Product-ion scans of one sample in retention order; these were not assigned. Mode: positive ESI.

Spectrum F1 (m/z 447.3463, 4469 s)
large (>15%) | 307.1907, 289.0650, 141.0469, 99.0548, 85.0936
small (<15%) | 429.3069, 148.9522

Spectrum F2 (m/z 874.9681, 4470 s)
large (>15%) | 874.9669, 184.0734
small (<15%) | 863.9894, 856.9598, 849.5517, 618.6952, 590.6615, 575.5051, 562.6302, 297.9789, 218.9065

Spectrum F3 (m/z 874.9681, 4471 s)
large (>15%) | 858.1109, 857.1849, 815.8129
small (<15%) | 856.2697, 840.0590, 814.8944, 689.8751, 646.8835, 638.8756, 619.7447, 618.6876, 601.7091, 590.8257, 577.7823, 575.6271, 563.8208, 562.8333, 184.0904

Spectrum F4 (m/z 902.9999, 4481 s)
large (>15%) | 886.0769, 885.3486, 603.6436
small (<15%) | 884.4799, 868.0873, 844.9686, 843.1121, 594.7444

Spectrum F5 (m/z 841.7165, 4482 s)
large (>15%) | 823.8324, 183.9852
small (<15%) | 782.6413, 517.6162, 516.7567

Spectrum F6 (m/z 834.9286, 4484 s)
large (>15%) | 817.9562, 816.9733, 776.8046, 775.7859, 680.8029, 563.7364, 549.6823, 184.0427
small (<15%) | 818.8105, 777.7557, 756.9557, 652.4133, 636.9684, 635.6420, 582.9163, 577.7117, 575.6638, 561.5266, 555.1136, 535.7144, 355.1984, 268.1933

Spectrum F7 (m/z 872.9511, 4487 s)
large (>15%) | 872.9471, 184.0733
small (<15%) | 855.9240, 854.8987, 309.2780, 185.0766, 123.1167

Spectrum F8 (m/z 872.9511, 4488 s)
large (>15%) | 856.0179, 854.9989, 838.1462, 636.9115
small (<15%) | 856.6514, 837.0643, 828.7807, 814.7839, 813.7300, 812.7692, 687.7070, 588.4437, 183.9902

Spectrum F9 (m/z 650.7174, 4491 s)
large (>15%) | 356.3991, 328.3647
small (<15%) | 632.7728, 496.6529

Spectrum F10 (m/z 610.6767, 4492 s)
large (>15%) | 592.7682, 591.7692
small (<15%) | 354.8792, 352.4066, 297.3381, 296.3239

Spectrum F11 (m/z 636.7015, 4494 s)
large (>15%) | 618.8184, 356.4464, 352.4448, 324.4174
small (<15%) | 619.7964

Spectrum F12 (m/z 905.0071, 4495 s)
large (>15%) | 888.2259, 887.5275, 886.6074, 605.6575
small (<15%) | 845.8583, 603.7002

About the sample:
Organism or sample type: Homo sapiens
MS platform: LTQ Orbitrap Velos
Preparation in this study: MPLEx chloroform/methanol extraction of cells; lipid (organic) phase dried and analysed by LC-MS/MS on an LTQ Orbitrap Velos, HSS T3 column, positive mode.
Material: primary lung fibroblasts
Treatment: mock infection (no virus)
Method: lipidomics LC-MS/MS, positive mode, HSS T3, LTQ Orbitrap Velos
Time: 48 h
Dataset: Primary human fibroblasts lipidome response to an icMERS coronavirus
